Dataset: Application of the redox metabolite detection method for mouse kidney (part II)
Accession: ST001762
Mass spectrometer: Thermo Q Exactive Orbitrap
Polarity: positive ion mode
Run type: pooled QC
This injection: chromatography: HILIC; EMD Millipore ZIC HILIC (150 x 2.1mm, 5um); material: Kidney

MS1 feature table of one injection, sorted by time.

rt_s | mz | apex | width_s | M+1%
689 | 406.997 | 4.9e4 | 13 | -
689 | 178.123 | 4.9e4 | 17 | -
689 | 226.159 | 4.1e4 | 76 | -
689 | 130.933 | 4.0e4 | 28 | -
689 | 222.112 | 3.8e4 | 11 | -
689 | 328.052 | 3.8e4 | 11 | -
689 | 141.139 | 3.4e4 | 17 | -
691 | 333.084 | 1.8e5 | 13 | -
691 | 139.018 | 1.1e5 | 490 | -
691 | 292.114 | 1.0e5 | 13 | -
691 | 405.127 | 4.6e4 | 15 | -
691 | 177.055 | 3.2e4 | 11 | -
691 | 351.937 | 3.1e4 | 11 | -
691 | 115.112 | 3.0e4 | 15 | -
693 | 100.024 | 5.7e4 | 294 | -
693 | 287.135 | 5.5e4 | 17 | -
693 | 103.956 | 4.1e4 | 9 | -
693 | 198.001 | 3.7e4 | 15 | -
693 | 181.122 | 3.5e4 | 20 | -
693 | 218.984 | 3.4e4 | 20 | -
693 | 234.134 | 3.3e4 | 13 | -
693 | 239.128 | 3.3e4 | 20 | -
693 | 140.959 | 3.0e4 | 20 | -
695 | 262.139 | 1.2e5 | 17 | -
695 | 191.103 | 9.1e4 | 15 | -
695 | 355.019 | 7.2e4 | 13 | -
695 | 136.950 | 6.8e4 | 59 | -
695 | 120.972 | 5.4e4 | 48 | -
695 | 204.087 | 4.3e4 | 15 | -
695 | 180.904 | 3.4e4 | 11 | -
695 | 448.350 | 3.3e4 | 13 | -
697 | 268.893 | 4.5e4 | 24 | -
697 | 305.146 | 4.2e4 | 13 | -
697 | 125.038 | 4.0e4 | 37 | -
697 | 251.047 | 3.9e4 | 46 | -
697 | 193.991 | 3.1e4 | 11 | -
697 | 174.001 | 3.0e4 | 30 | -
700 | 156.948 | 1.0e5 | 15 | -
700 | 290.146 | 7.5e4 | 15 | -
700 | 102.091 | 5.8e4 | 141 | -
700 | 234.918 | 5.3e4 | 28 | -
700 | 190.924 | 4.9e4 | 11 | -
700 | 195.025 | 4.2e4 | 9 | -
700 | 405.300 | 4.0e4 | 30 | -
700 | 196.941 | 4.0e4 | 11 | -
700 | 342.170 | 4.0e4 | 20 | -
700 | 124.041 | 3.9e4 | 24 | -
700 | 230.917 | 3.3e4 | 9 | -
702 | 323.145 | 9.7e4 | 22 | -
702 | 132.102 | 9.7e4 | 52 | -
702 | 141.051 | 7.9e4 | 430 | -
702 | 247.140 | 5.3e4 | 11 | -
702 | 322.910 | 4.8e4 | 20 | -
702 | 185.117 | 4.5e4 | 83 | -
702 | 244.933 | 4.0e4 | 20 | -
702 | 194.154 | 4.0e4 | 17 | -
702 | 229.199 | 3.6e4 | 26 | -
702 | 144.066 | 3.3e4 | 13 | -
702 | 305.252 | 3.1e4 | 33 | -
702 | 167.154 | 3.1e4 | 15 | -
702 | 148.025 | 3.0e4 | 9 | -
702 | 326.147 | 3.0e4 | 11 | -
704 | 304.162 | 6.0e4 | 15 | -
704 | 157.086 | 3.6e4 | 9 | -
704 | 121.065 | 3.4e4 | 11 | -
706 | 242.642 | 1.7e5 | 17 | 22
706 | 590.091 | 4.6e4 | 11 | -
706 | 294.206 | 4.0e4 | 11 | -
706 | 486.202 | 3.9e4 | 9 | -
706 | 138.091 | 3.6e4 | 24 | -
706 | 231.159 | 3.0e4 | 13 | -
708 | 307.083 | 2.1e5 | 13 | -
708 | 265.112 | 1.7e5 | 41 | -
708 | 657.125 | 8.4e4 | 15 | -
708 | 484.277 | 4.6e4 | 11 | -
708 | 292.043 | 4.5e4 | 11 | -
708 | 296.998 | 4.0e4 | 9 | -
708 | 107.070 | 3.4e4 | 13 | -
708 | 263.087 | 3.2e4 | 9 | -
708 | 247.227 | 3.0e4 | 9 | -
711 | 316.162 | 1.3e5 | 13 | -
711 | 669.080 | 1.1e5 | 15 | 39
711 | 218.975 | 5.4e4 | 17 | -
711 | 684.256 | 4.8e4 | 15 | -
711 | 689.212 | 4.8e4 | 9 | -
711 | 651.107 | 4.5e4 | 13 | -
711 | 733.108 | 4.2e4 | 9 | -
711 | 363.023 | 3.8e4 | 11 | -
711 | 249.072 | 3.5e4 | 9 | -
711 | 612.183 | 3.4e4 | 20 | -
711 | 115.112 | 3.3e4 | 13 | -
711 | 224.979 | 3.1e4 | 15 | -
713 | 164.921 | 2.5e5 | 20 | -
713 | 132.077 | 2.1e5 | 9 | -
713 | 118.086 | 1.5e5 | 9 | -
713 | 204.913 | 6.1e4 | 15 | -
713 | 178.036 | 5.9e4 | 139 | -
713 | 180.895 | 5.7e4 | 15 | -
713 | 198.896 | 5.6e4 | 13 | -
713 | 202.997 | 5.6e4 | 11 | -
713 | 158.913 | 5.3e4 | 52 | -
713 | 195.959 | 4.7e4 | 9 | -
713 | 188.176 | 2.9e4 | 11 | -
715 | 262.888 | 1.1e5 | 13 | -
715 | 621.570 | 8.6e4 | 11 | -
715 | 262.897 | 6.4e4 | 22 | -
715 | 109.101 | 4.2e4 | 54 | -
715 | 137.096 | 3.6e4 | 13 | -
715 | 201.963 | 3.4e4 | 9 | -
715 | 123.080 | 3.3e4 | 13 | -
715 | 201.160 | 3.1e4 | 13 | -
715 | 337.172 | 3.1e4 | 9 | -
715 | 111.117 | 3.0e4 | 24 | -
715 | 122.071 | 3.0e4 | 9 | -
717 | 709.936 | 2.0e5 | 33 | -
717 | 444.032 | 1.8e5 | 24 | -
717 | 363.914 | 6.2e4 | 17 | -
717 | 150.027 | 3.5e4 | 13 | -
719 | 709.792 | 1.7e5 | 20 | -
719 | 578.121 | 6.3e4 | 15 | -
719 | 466.014 | 5.3e4 | 20 | -
719 | 828.424 | 4.7e4 | 11 | -
719 | 250.086 | 4.6e4 | 24 | -
719 | 206.067 | 4.3e4 | 46 | -
719 | 117.102 | 3.6e4 | 30 | -
719 | 193.159 | 3.3e4 | 20 | -
719 | 170.093 | 3.0e4 | 22 | -
719 | 91.054 | 2.9e4 | 13 | -
721 | 556.138 | 2.0e5 | 15 | 22
721 | 710.079 | 1.6e5 | 33 | -
721 | 621.445 | 1.2e5 | 33 | -
721 | 156.138 | 5.0e4 | 89 | -
721 | 163.112 | 4.7e4 | 28 | -
721 | 147.080 | 4.4e4 | 59 | -
721 | 758.222 | 4.1e4 | 57 | -
721 | 118.069 | 3.3e4 | 13 | -
721 | 220.178 | 3.1e4 | 9 | -
721 | 308.279 | 3.0e4 | 15 | -
724 | 621.319 | 1.0e5 | 35 | -
724 | 709.649 | 5.7e4 | 15 | -
724 | 341.003 | 4.4e4 | 13 | -
724 | 489.398 | 4.3e4 | 50 | -
724 | 246.922 | 3.0e4 | 15 | -
726 | 309.165 | 2.7e5 | 35 | -
726 | 118.086 | 2.0e5 | 9 | -
726 | 250.051 | 1.6e5 | 24 | -
726 | 132.077 | 1.6e5 | 7 | -
726 | 710.222 | 1.4e5 | 26 | -
726 | 265.947 | 1.2e5 | 30 | -
726 | 828.090 | 1.0e5 | 15 | -
726 | 383.905 | 9.3e4 | 28 | -
726 | 710.366 | 8.8e4 | 15 | -
726 | 244.968 | 8.0e4 | 22 | -
726 | 180.087 | 7.2e4 | 54 | -
726 | 517.430 | 5.9e4 | 50 | -
726 | 322.993 | 4.8e4 | 15 | -
726 | 398.934 | 4.7e4 | 17 | -
726 | 340.268 | 4.4e4 | 65 | -
726 | 441.902 | 4.1e4 | 17 | -
726 | 486.923 | 4.0e4 | 15 | -
726 | 304.987 | 3.9e4 | 9 | -
726 | 493.350 | 3.9e4 | 17 | -
726 | 189.123 | 3.9e4 | 46 | -
726 | 121.966 | 3.8e4 | 26 | -
726 | 173.154 | 3.8e4 | 57 | -
726 | 234.134 | 3.7e4 | 17 | -
726 | 239.128 | 3.4e4 | 20 | -
726 | 237.170 | 3.4e4 | 26 | -
726 | 621.695 | 3.3e4 | 9 | -
726 | 232.043 | 3.2e4 | 22 | -
726 | 296.926 | 3.1e4 | 11 | -
726 | 379.898 | 3.0e4 | 9 | -
726 | 339.131 | 3.0e4 | 24 | -
728 | 283.957 | 2.4e5 | 28 | -
728 | 320.001 | 1.8e5 | 20 | -
728 | 318.967 | 1.5e5 | 26 | -
728 | 259.939 | 1.1e5 | 24 | -
728 | 304.024 | 1.0e5 | 24 | -
728 | 349.929 | 8.7e4 | 28 | -
728 | 499.951 | 7.9e4 | 20 | -
728 | 482.939 | 5.9e4 | 15 | -
728 | 164.103 | 4.9e4 | 30 | -
728 | 159.149 | 4.6e4 | 20 | -
728 | 280.162 | 4.4e4 | 81 | -
728 | 382.956 | 4.4e4 | 9 | -
728 | 223.096 | 4.0e4 | 39 | -
728 | 457.158 | 4.0e4 | 26 | -
728 | 480.915 | 3.9e4 | 13 | -
728 | 230.140 | 3.9e4 | 50 | -
728 | 578.883 | 3.9e4 | 9 | -
728 | 685.916 | 3.2e4 | 11 | -
728 | 362.985 | 3.1e4 | 9 | -
730 | 464.941 | 2.9e5 | 17 | 16
730 | 296.985 | 2.1e5 | 24 | -
730 | 302.990 | 1.7e5 | 26 | 17
730 | 363.924 | 1.5e5 | 24 | -
730 | 295.951 | 1.3e5 | 26 | -
730 | 322.034 | 1.1e5 | 20 | -
730 | 277.941 | 1.0e5 | 26 | -
730 | 483.973 | 7.8e4 | 15 | -
